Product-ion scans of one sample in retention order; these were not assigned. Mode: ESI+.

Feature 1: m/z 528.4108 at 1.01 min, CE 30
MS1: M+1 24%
strong (>30%): 91.5512 91.5565 89.0605 240.2812 88.8376 492.4396 71.1429 64.6876 63.1707 101.3527 50.6059

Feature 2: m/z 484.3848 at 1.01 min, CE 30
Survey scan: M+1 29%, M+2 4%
strong (>30%): 89.0604 273.9443 296.7425 126.0756 266.1180 71.0864

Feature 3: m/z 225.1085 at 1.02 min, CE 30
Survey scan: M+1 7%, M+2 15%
strong (>30%): 142.0351 119.0194 160.0457
medium (5-30%): 161.0661 179.0768 137.0294 101.0091 124.0245
weak (<5%): 184.0822 82.9988

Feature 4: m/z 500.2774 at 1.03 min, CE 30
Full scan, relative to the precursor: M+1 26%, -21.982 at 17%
strong (>30%): 157.9190 379.2160 169.1673 208.1671 272.3300

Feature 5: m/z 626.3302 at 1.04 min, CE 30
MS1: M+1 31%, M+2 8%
strong (>30%): 441.3222 341.3058 189.1271 164.8386 360.9523 67.0278 226.1453 71.0865
medium (5-30%): 75.9418

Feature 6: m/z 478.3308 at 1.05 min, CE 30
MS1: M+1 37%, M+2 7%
strong (>30%): 478.3253 240.1010 86.0971 181.0261 104.1078
medium (5-30%): 300.2760 84.8886 53.9534

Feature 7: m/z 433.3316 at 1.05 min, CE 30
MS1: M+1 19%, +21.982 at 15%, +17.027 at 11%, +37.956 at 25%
strong (>30%): 102.9789 248.0683 116.0576 262.7848 108.9785 94.9658 250.1929 159.9727

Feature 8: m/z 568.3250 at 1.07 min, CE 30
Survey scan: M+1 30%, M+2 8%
strong (>30%): 427.3032 278.0990 202.1165 188.9709

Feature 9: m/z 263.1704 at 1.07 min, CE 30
strong (>30%): 119.0194 161.0659 179.0770 137.0293
medium (5-30%): 156.9324 204.0121 101.0091

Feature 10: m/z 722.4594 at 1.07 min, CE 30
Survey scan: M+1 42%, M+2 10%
strong (>30%): 184.0733
medium (5-30%): 439.7940 122.9698 231.0448 69.0153 71.8776 81.9277

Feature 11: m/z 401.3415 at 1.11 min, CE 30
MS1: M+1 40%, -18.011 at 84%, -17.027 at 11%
strong (>30%): 401.3398 91.5513 366.2879 358.9545 91.5564 69.7868
medium (5-30%): 70.3816

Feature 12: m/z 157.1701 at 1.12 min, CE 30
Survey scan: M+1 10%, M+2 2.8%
strong (>30%): 157.1702
medium (5-30%): 91.5558 91.5498 97.0650 127.6723
weak (<5%): 74.1453 70.0660 58.4958

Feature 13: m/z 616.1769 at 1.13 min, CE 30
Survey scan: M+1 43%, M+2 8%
strong (>30%): 616.1775 557.1633
weak (<5%): 542.6401 473.1671 61.9071

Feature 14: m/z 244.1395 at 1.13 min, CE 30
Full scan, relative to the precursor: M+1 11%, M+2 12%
strong (>30%): 119.0194 161.0662 142.0353 179.0767 137.0300
medium (5-30%): 101.0092 160.0461 143.0560 184.0821 203.1125 124.0252
weak (<5%): 179.0409 76.0577 55.0507 141.1295 170.7985

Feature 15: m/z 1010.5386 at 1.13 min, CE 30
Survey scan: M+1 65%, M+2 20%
strong (>30%): 602.2587 467.3723 403.7404 73.0499 117.0878

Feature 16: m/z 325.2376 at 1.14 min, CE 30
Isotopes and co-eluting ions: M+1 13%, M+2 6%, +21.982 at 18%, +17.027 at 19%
strong (>30%): 293.2117 284.2961
medium (5-30%): 76.0598 170.0615 108.1352 57.0616 57.8979

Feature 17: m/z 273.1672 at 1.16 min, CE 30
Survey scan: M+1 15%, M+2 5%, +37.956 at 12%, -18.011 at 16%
strong (>30%): 273.1668
medium (5-30%): 178.0582 262.9090 176.9474 204.1459 242.2095

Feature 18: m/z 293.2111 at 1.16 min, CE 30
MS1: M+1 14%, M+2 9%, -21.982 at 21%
strong (>30%): 293.2118 101.0601
medium (5-30%): 146.8517 72.9427 57.0052

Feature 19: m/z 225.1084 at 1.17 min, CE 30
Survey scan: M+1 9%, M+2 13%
strong (>30%): 142.0351 119.0193 161.0661
medium (5-30%): 160.0459 179.0766 137.0296 101.0089 124.0251
weak (<5%): 184.0816 161.0291 175.1422 165.0510 166.0478

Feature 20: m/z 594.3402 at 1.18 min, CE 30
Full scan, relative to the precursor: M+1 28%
strong (>30%): 190.1199 486.5872 229.8238 134.1142 105.9782

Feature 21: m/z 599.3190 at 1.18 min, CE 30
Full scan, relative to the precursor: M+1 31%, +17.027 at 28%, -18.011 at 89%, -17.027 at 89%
strong (>30%): 339.2888
medium (5-30%): 547.4822 137.1310 107.9098 113.9756

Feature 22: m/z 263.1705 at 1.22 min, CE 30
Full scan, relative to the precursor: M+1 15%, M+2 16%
strong (>30%): 119.0191 161.0660 179.0762 137.0296
medium (5-30%): 101.0087 123.9073 85.0105 182.1891 88.9487

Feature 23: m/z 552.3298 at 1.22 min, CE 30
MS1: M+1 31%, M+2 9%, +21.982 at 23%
strong (>30%): 189.0751 266.2833 97.9525 364.2636 498.6022 180.1538 340.7294 475.0428 85.9008

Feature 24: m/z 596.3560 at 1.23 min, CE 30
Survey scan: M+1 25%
strong (>30%): 436.3289 407.4437 136.1091 120.1594

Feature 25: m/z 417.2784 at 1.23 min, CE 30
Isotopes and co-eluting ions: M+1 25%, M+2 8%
strong (>30%): 296.2395 135.1607 76.0225 140.9218 199.8996

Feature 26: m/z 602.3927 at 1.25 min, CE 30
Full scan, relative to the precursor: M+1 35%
strong (>30%): 104.1076 184.0733
medium (5-30%): 544.3278 300.1623 349.9242 546.0946 441.2579 85.9034 388.4039 94.8672 271.8284 222.0690

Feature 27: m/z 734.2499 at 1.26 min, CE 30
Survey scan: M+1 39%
strong (>30%): 616.1782
medium (5-30%): 582.2566 557.1482 97.8946 258.8333 361.3611

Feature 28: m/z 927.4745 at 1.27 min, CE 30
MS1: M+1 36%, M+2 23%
strong (>30%): 211.0960 183.9987 293.9854 134.9741 317.1256 593.8228

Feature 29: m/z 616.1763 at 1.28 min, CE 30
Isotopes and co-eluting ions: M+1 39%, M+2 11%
strong (>30%): 616.1774 557.1634
medium (5-30%): 72.9939
weak (<5%): 143.0820

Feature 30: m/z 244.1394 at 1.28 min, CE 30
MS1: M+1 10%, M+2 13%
strong (>30%): 119.0194 161.0660 142.0350 179.0766 137.0298
medium (5-30%): 101.0089 160.0457
weak (<5%): 124.0249 179.0407 203.1127

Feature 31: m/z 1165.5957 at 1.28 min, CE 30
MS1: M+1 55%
strong (>30%): 341.3055 184.0737 1066.7073 312.7627 676.0836 775.2939 275.0639 254.9817 193.0594

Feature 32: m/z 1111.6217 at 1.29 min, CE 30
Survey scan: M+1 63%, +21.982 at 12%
strong (>30%): 184.0735
medium (5-30%): 666.8107 1051.4449 160.1303 296.9034

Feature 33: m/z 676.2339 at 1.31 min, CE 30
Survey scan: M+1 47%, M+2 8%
strong (>30%): 616.1775 557.1630
weak (<5%): 603.6890 147.0075

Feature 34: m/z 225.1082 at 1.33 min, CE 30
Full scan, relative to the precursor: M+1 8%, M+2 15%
strong (>30%): 142.0351 119.0193 161.0660 160.0457
medium (5-30%): 179.0765 137.0296 101.0089 124.0247
weak (<5%): 165.0505 184.0822 217.2144 153.8696 62.0535

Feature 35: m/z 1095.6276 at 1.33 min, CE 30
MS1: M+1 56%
strong (>30%): 184.0734
weak (<5%): 125.0003 86.0971 337.3828 776.1251

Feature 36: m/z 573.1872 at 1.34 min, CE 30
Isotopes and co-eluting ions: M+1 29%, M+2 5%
strong (>30%): 59.0614
medium (5-30%): 167.9610 67.0682 59.0586 72.9169

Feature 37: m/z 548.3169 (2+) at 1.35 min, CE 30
strong (>30%): 184.0734
medium (5-30%): 139.1119 179.0487 76.0225 162.0222 91.5519
weak (<5%): 86.0971 308.0916 650.4379 104.1077 233.0587 127.1122 85.1021 125.0002

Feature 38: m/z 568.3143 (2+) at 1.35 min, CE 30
strong (>30%): 91.5564 91.5499 184.0737
medium (5-30%): 83.4590 224.3490

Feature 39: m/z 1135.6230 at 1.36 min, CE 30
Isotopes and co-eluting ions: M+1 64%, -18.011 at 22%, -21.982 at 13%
strong (>30%): 184.0739
medium (5-30%): 461.5414 614.1296 983.5359 748.5379 114.9724

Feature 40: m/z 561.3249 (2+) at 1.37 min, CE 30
strong (>30%): 184.0736
medium (5-30%): 91.5532 139.1113 955.7798 318.0286 350.2304 742.4318 179.0478 855.2535 524.5299 78.5292 777.0174 245.4963 118.5646 139.6197 144.7005 93.8449 97.9580 83.1841 184.4773 131.4670

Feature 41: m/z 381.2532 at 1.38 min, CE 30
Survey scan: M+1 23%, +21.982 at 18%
strong (>30%): 190.0865 190.1587
medium (5-30%): 308.2009 336.1981 283.2076 263.0887 229.1223 58.8973 52.8994

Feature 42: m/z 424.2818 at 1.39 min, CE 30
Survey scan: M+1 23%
strong (>30%): 252.2688 270.2802 424.2850 85.0294 333.2616

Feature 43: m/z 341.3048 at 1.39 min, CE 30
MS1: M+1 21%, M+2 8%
strong (>30%): 341.3030 71.0864 57.0708
medium (5-30%): 95.0861 295.1544 85.1016 83.8869 173.9362

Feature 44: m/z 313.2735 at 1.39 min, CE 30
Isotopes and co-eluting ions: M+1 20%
strong (>30%): 313.2733 91.0551 57.0709 71.0864 95.0863 85.1019
medium (5-30%): 149.0238 57.0346 109.1020 180.0751 81.0707 257.2449 97.1019 67.0551 54.0127 57.9855

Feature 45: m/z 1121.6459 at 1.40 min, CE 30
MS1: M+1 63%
strong (>30%): 184.0735
medium (5-30%): 515.4930 196.9912
weak (<5%): 86.0970 247.2796

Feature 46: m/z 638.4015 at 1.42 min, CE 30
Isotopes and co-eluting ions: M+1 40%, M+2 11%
strong (>30%): 184.0735
medium (5-30%): 86.0970 220.1488
weak (<5%): 64.0866 89.8980 66.0847

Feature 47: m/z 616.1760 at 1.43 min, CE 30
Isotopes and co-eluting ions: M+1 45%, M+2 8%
strong (>30%): 616.1778 557.1653
medium (5-30%): 104.1075 473.4653 221.9241 341.4124 82.9171

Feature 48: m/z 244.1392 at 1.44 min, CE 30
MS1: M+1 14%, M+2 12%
strong (>30%): 119.0193 161.0659 179.0765 142.0352 137.0296
medium (5-30%): 160.0460 101.0091 184.0817 124.0245
weak (<5%): 179.0396 135.9769 239.1395 64.9847 113.9227 132.8491

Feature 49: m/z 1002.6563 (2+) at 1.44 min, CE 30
strong (>30%): 935.2075 601.7131 350.3245 170.2086 139.8633 161.0700 140.4547

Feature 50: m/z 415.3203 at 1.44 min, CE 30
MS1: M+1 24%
strong (>30%): 415.3198 85.0292 119.0862
medium (5-30%): 289.2177 275.1633 397.3135 270.8154 147.0695 83.0864 191.1606

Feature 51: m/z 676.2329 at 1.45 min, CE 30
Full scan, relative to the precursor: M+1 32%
strong (>30%): 616.1773 557.1639
medium (5-30%): 184.0732
weak (<5%): 418.7085 192.9982 195.8192

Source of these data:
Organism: Homo sapiens
Instrument: Thermo Q Exactive Orbitrap
Run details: clinical group: healthy control; method: reversed-phase C18, positive mode; material: whole blood; extract: methanol; chromatography: Reversed phase; Phenomenex Kinetex C18 (30 x 2.1mm,1.7um); sample source: Whole blood
Dataset: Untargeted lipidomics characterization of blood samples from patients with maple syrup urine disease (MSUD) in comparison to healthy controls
